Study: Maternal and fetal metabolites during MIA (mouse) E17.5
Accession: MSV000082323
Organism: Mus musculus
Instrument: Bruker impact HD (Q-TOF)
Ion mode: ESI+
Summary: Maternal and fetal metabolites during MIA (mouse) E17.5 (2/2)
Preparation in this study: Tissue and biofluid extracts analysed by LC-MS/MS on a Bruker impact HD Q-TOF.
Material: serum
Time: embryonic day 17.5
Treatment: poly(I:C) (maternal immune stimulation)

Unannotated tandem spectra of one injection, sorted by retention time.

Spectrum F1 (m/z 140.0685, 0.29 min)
* 79.024 | 9.1
* 80.948 | 100.0
* 81.052 | 2.9
* 82.944 | 22.1
* 95.062 | 6.2
* 96.080 | 6.0
* 122.052 | 3.7
* 140.071 | 52.0

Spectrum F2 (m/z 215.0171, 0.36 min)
* 84.961 | 6.4
* 86.099 | 6.2
* 108.027 | 6.6
* 112.077 | 4.7
* 113.026 | 6.2
* 125.054 | 2.8
* 127.035 | 18.2
* 131.931 | 5.9
* 141.092 | 4.5
* 154.056 | 7.1
* 155.045 | 4.0
* 178.032 | 5.7
* 183.023 | 7.1
* 188.927 | 3.6
* 191.038 | 5.5
* 193.000 | 17.5
* 211.002 | 6.4
* 215.018 | 100.0

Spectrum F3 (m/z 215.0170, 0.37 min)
* 119.998 | 3.9
* 120.012 | 4.3
* 127.034 | 3.2
* 131.931 | 5.3
* 131.964 | 3.5
* 131.979 | 6.5
* 141.105 | 4.7
* 142.021 | 13.0
* 144.043 | 3.9
* 169.036 | 9.7
* 180.067 | 4.5
* 187.011 | 2.8
* 193.002 | 10.5
* 199.014 | 4.5
* 201.029 | 4.5
* 210.051 | 5.5
* 211.017 | 5.1
* 215.016 | 100.0

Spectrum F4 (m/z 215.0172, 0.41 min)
* 78.996 | 8.7
* 83.023 | 6.4
* 102.970 | 6.6
* 111.015 | 4.0
* 113.962 | 4.6
* 127.030 | 4.6
* 128.025 | 7.2
* 131.976 | 15.6
* 133.167 | 8.1
* 142.024 | 6.9
* 145.014 | 5.5
* 149.947 | 5.5
* 151.153 | 6.9
* 151.938 | 4.3
* 154.991 | 6.1
* 169.029 | 7.5
* 181.039 | 7.2
* 187.924 | 4.3
* 208.975 | 6.9
* 211.007 | 18.5
* 215.016 | 100.0

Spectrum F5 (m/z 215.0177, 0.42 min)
* 76.888 | 13.5
* 86.097 | 7.1
* 113.959 | 5.7
* 127.030 | 9.4
* 131.973 | 6.4
* 132.098 | 5.1
* 149.938 | 6.4
* 151.021 | 6.1
* 158.916 | 9.4
* 161.904 | 8.1
* 162.909 | 6.4
* 178.013 | 9.8
* 190.961 | 7.1
* 193.003 | 6.7
* 201.032 | 7.7
* 215.018 | 100.0

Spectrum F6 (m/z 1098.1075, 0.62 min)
* 160.076 | 100.0
* 161.079 | 13.5
* 177.104 | 93.2
* 178.107 | 7.0
* 182.078 | 2.0
* 203.050 | 2.4
* 444.713 | 2.4
* 659.923 | 2.2
* 744.820 | 2.1
* 833.758 | 2.3
* 922.025 | 4.3
* 929.190 | 2.7
* 984.224 | 2.3
* 1053.040 | 2.0
* 1091.016 | 2.3

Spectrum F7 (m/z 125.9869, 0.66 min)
* 84.961 | 100.0
* 85.027 | 7.1
* 102.969 | 5.1
* 113.016 | 6.1

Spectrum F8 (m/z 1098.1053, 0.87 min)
* 160.077 | 68.7
* 161.080 | 8.7
* 177.103 | 100.0
* 178.106 | 11.1
* 922.012 | 4.5

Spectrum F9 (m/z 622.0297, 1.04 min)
* 164.959 | 3.3
* 208.899 | 2.8
* 209.025 | 3.8
* 230.853 | 2.9
* 246.911 | 5.2
* 254.929 | 2.8
* 274.929 | 3.2
* 283.950 | 3.0
* 289.943 | 5.1
* 290.931 | 9.5
* 352.970 | 3.0
* 390.416 | 3.9
* 393.978 | 11.8
* 415.965 | 5.1
* 440.961 | 3.0
* 443.333 | 3.5
* 455.986 | 5.2
* 475.982 | 5.1
* 507.593 | 3.4
* 540.017 | 6.2
* 596.930 | 3.5
* 622.031 | 100.0

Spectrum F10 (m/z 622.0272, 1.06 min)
* 207.992 | 6.4
* 227.931 | 3.4
* 228.926 | 3.3
* 245.936 | 4.0
* 285.951 | 4.0
* 292.927 | 3.4
* 311.952 | 5.2
* 329.965 | 5.5
* 331.954 | 8.1
* 345.003 | 3.8
* 370.341 | 4.6
* 391.983 | 3.6
* 393.979 | 7.4
* 413.985 | 4.5
* 452.873 | 3.6
* 478.011 | 4.3
* 512.484 | 6.5
* 540.008 | 11.5
* 546.734 | 4.5
* 558.019 | 7.0
* 597.949 | 5.2
* 622.031 | 100.0

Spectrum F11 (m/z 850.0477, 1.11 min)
* 153.982 | 8.6
* 167.950 | 9.0
* 299.921 | 10.6
* 409.918 | 8.6
* 411.940 | 11.0
* 468.801 | 9.0
* 479.995 | 9.8
* 543.956 | 9.8
* 565.972 | 8.6
* 641.877 | 10.6
* 675.975 | 15.9
* 676.095 | 10.6
* 678.908 | 8.6
* 695.995 | 14.7
* 720.802 | 9.4
* 725.787 | 10.6
* 757.942 | 10.6
* 790.984 | 8.6
* 807.015 | 9.4
* 807.917 | 9.4
* 808.003 | 100.0
* 809.019 | 22.9

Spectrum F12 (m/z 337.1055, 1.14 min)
* 160.075 | 52.1
* 179.196 | 22.9
* 181.043 | 35.4
* 200.913 | 50.0
* 202.896 | 47.9
* 207.918 | 54.2
* 258.862 | 58.4
* 280.915 | 43.8
* 289.919 | 35.4
* 292.112 | 54.2
* 292.901 | 33.3
* 294.008 | 39.6
* 312.916 | 72.9
* 330.877 | 50.0
* 335.101 | 56.3
* 335.178 | 100.0

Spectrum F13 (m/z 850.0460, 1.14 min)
* 210.054 | 14.2
* 229.974 | 6.3
* 234.963 | 5.8
* 246.901 | 7.7
* 254.967 | 7.4
* 319.900 | 8.5
* 321.085 | 7.1
* 382.840 | 8.2
* 536.941 | 5.2
* 596.686 | 5.5
* 596.743 | 7.7
* 601.785 | 7.1
* 675.971 | 7.9
* 676.974 | 5.5
* 693.841 | 6.8
* 693.975 | 6.6
* 698.930 | 7.7
* 741.819 | 11.0
* 760.088 | 6.3
* 798.185 | 6.6
* 807.997 | 100.0
* 809.004 | 11.0

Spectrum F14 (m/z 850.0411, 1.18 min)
* 154.998 | 10.5
* 164.929 | 10.0
* 245.930 | 10.0
* 248.916 | 15.3
* 307.985 | 8.7
* 315.206 | 9.6
* 512.771 | 12.2
* 524.965 | 8.3
* 546.867 | 11.4
* 563.961 | 16.2
* 620.810 | 18.3
* 644.792 | 7.9
* 670.752 | 14.4
* 677.003 | 9.2
* 694.770 | 11.8
* 745.999 | 10.9
* 751.773 | 12.2
* 759.661 | 11.4
* 763.561 | 15.3
* 807.890 | 9.6
* 807.997 | 100.0
* 809.008 | 28.4

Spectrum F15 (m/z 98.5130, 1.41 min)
* 87.005 | 19.5
* 91.939 | 28.6
* 96.010 | 100.0

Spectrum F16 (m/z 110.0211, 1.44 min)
* 86.005 | 22.0
* 87.005 | 100.0
* 88.008 | 19.9
* 96.010 | 75.2
* 97.949 | 20.6
* 99.014 | 20.6
* 100.036 | 17.0
* 110.021 | 21.3

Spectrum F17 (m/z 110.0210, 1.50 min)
* 87.005 | 100.0
* 88.009 | 8.8
* 90.009 | 5.9
* 90.945 | 3.4
* 96.010 | 23.8
* 99.013 | 18.4
* 99.952 | 7.5
* 105.020 | 17.5

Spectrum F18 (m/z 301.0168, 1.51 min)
* 105.049 | 4.4
* 107.061 | 7.7
* 141.961 | 6.5
* 158.091 | 4.8
* 159.081 | 7.0
* 159.975 | 6.5
* 168.056 | 5.3
* 173.050 | 4.6
* 185.083 | 20.9
* 185.138 | 4.4
* 186.086 | 27.2
* 188.050 | 7.0
* 194.047 | 5.3
* 204.039 | 4.4
* 219.045 | 5.3
* 220.065 | 4.4
* 220.994 | 4.8
* 221.061 | 100.0
* 222.068 | 12.8
* 291.900 | 5.1
* 292.162 | 4.8
* 301.016 | 36.9

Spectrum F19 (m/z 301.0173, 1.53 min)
* 103.022 | 7.7
* 107.065 | 8.6
* 136.076 | 16.6
* 161.084 | 9.5
* 184.078 | 12.0
* 185.080 | 16.0
* 185.106 | 8.3
* 186.091 | 86.2
* 189.004 | 9.2
* 204.034 | 19.0
* 210.066 | 13.5
* 219.045 | 8.3
* 220.056 | 7.7
* 221.059 | 100.0
* 222.064 | 13.5
* 223.054 | 42.6
* 231.031 | 7.4
* 245.097 | 9.5
* 252.081 | 12.0
* 257.143 | 7.7
* 298.994 | 15.6
* 301.014 | 37.1

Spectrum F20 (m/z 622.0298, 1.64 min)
* 229.913 | 4.0
* 247.935 | 4.8
* 274.926 | 4.2
* 287.944 | 3.6
* 289.942 | 2.7
* 290.929 | 5.1
* 300.002 | 3.3
* 310.022 | 3.9
* 334.941 | 4.3
* 349.959 | 3.2
* 393.979 | 3.0
* 397.936 | 3.6
* 413.984 | 4.6
* 475.997 | 3.7
* 483.229 | 3.8
* 523.044 | 3.2
* 540.010 | 11.4
* 552.862 | 4.0
* 558.012 | 4.6
* 561.941 | 6.5
* 565.038 | 3.1
* 622.028 | 100.0

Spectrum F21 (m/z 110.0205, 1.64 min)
* 77.999 | 14.4
* 86.006 | 13.4
* 87.006 | 100.0
* 90.009 | 18.7
* 95.009 | 11.2
* 95.030 | 9.1
* 96.010 | 92.5
* 97.028 | 19.8
* 98.012 | 16.0
* 99.010 | 23.5
* 103.041 | 17.7
* 105.014 | 12.3

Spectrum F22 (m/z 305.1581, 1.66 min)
* 85.026 | 9.0
* 90.066 | 11.8
* 113.057 | 9.4
* 132.102 | 11.0
* 142.054 | 7.8
* 156.963 | 11.0
* 197.884 | 8.2
* 203.178 | 12.2
* 206.011 | 6.7
* 207.039 | 9.4
* 215.073 | 6.7
* 220.047 | 10.2
* 231.926 | 10.2
* 235.869 | 8.6
* 254.008 | 5.9
* 254.983 | 10.2
* 267.123 | 9.4
* 289.085 | 11.0
* 300.045 | 4.7
* 301.976 | 10.2
* 303.187 | 9.8
* 305.160 | 100.0

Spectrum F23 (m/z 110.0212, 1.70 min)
* 78.002 | 11.1
* 86.974 | 10.0
* 87.005 | 82.0
* 87.074 | 5.0
* 88.027 | 13.4
* 96.010 | 100.0
* 98.016 | 14.2
* 98.978 | 10.7
* 99.014 | 14.2
* 99.125 | 6.5
* 99.950 | 12.3
* 105.014 | 44.1

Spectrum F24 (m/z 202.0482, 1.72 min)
* 113.062 | 6.4
* 131.072 | 6.4
* 156.103 | 5.8
* 158.996 | 4.2
* 159.091 | 5.5
* 160.004 | 6.1
* 160.957 | 6.4
* 160.990 | 9.4
* 173.127 | 9.1
* 184.046 | 6.4
* 202.050 | 100.0

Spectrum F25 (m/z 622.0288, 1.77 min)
* 125.997 | 5.2
* 129.096 | 4.7
* 266.918 | 4.2
* 267.943 | 4.5
* 281.189 | 4.2
* 290.936 | 4.5
* 373.941 | 4.1
* 393.967 | 10.3
* 394.165 | 4.1
* 454.083 | 5.0
* 455.986 | 4.2
* 458.727 | 4.8
* 474.466 | 4.8
* 476.009 | 4.2
* 476.048 | 5.0
* 558.012 | 5.8
* 564.434 | 4.5
* 577.790 | 4.8
* 608.201 | 6.1
* 615.680 | 6.1
* 617.547 | 4.4
* 622.027 | 100.0

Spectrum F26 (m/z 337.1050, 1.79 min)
* 140.086 | 12.8
* 164.074 | 11.5
* 171.980 | 8.0
* 173.014 | 8.7
* 174.036 | 5.6
* 178.008 | 7.3
* 219.033 | 9.4
* 224.114 | 5.2
* 226.106 | 5.2
* 235.053 | 9.0
* 238.999 | 8.0
* 260.982 | 8.0
* 277.066 | 14.9
* 277.094 | 11.5
* 292.938 | 6.2
* 303.112 | 6.6
* 314.006 | 13.2
* 318.978 | 6.9
* 320.026 | 6.6
* 322.184 | 5.9
* 329.997 | 6.2
* 337.106 | 100.0

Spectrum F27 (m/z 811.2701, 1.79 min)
* 159.078 | 7.0
* 187.070 | 18.8
* 201.128 | 7.2
* 205.082 | 27.7
* 251.102 | 10.4
* 279.100 | 10.1
* 302.098 | 9.0
* 314.139 | 9.3
* 394.116 | 10.4
* 401.167 | 9.6
* 417.124 | 16.3
* 552.191 | 13.1
* 629.268 | 7.2
* 669.260 | 10.4
* 695.214 | 13.6
* 718.323 | 35.4
* 719.332 | 12.4
* 771.291 | 100.0
* 771.795 | 69.5
* 772.227 | 8.2
* 772.299 | 27.7
* 772.796 | 11.2

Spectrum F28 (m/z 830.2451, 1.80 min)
* 141.071 | 5.6
* 181.097 | 5.5
* 291.026 | 5.6
* 417.130 | 10.4
* 452.704 | 7.6
* 454.127 | 10.2
* 474.003 | 7.5
* 588.678 | 6.2
* 639.731 | 6.2
* 661.742 | 7.2
* 697.253 | 7.0
* 737.727 | 6.3
* 775.271 | 6.2
* 783.274 | 5.8
* 790.268 | 100.0
* 790.770 | 68.2
* 791.261 | 19.1
* 791.787 | 8.2
* 792.262 | 10.4
* 793.281 | 16.0
* 793.776 | 11.7
* 794.276 | 6.5

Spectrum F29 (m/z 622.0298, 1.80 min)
* 151.072 | 6.0
* 159.929 | 6.8
* 182.967 | 5.3
* 183.952 | 7.6
* 224.979 | 4.9
* 225.931 | 6.4
* 227.933 | 4.9
* 250.914 | 4.9
* 259.021 | 4.7
* 266.869 | 6.4
* 312.925 | 5.3
* 324.953 | 6.4
* 353.955 | 11.3
* 356.952 | 5.3
* 393.966 | 13.4
* 396.960 | 5.9
* 411.974 | 6.4
* 477.985 | 7.2
* 539.903 | 6.2
* 541.005 | 9.8
* 579.636 | 4.9
* 622.027 | 100.0

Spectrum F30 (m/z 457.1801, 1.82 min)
* 159.109 | 3.1
* 169.090 | 3.2
* 175.924 | 4.0
* 187.104 | 2.8
* 200.893 | 3.0
* 214.955 | 3.0
* 223.938 | 5.4
* 249.822 | 3.8
* 258.984 | 3.1
* 262.113 | 3.0
* 277.104 | 3.1
* 306.006 | 3.8
* 321.010 | 3.8
* 336.202 | 3.1
* 337.096 | 5.5
* 338.825 | 3.0
* 393.703 | 3.1
* 394.005 | 6.6
* 401.905 | 3.0
* 414.142 | 4.0
* 455.307 | 4.5
* 457.181 | 100.0
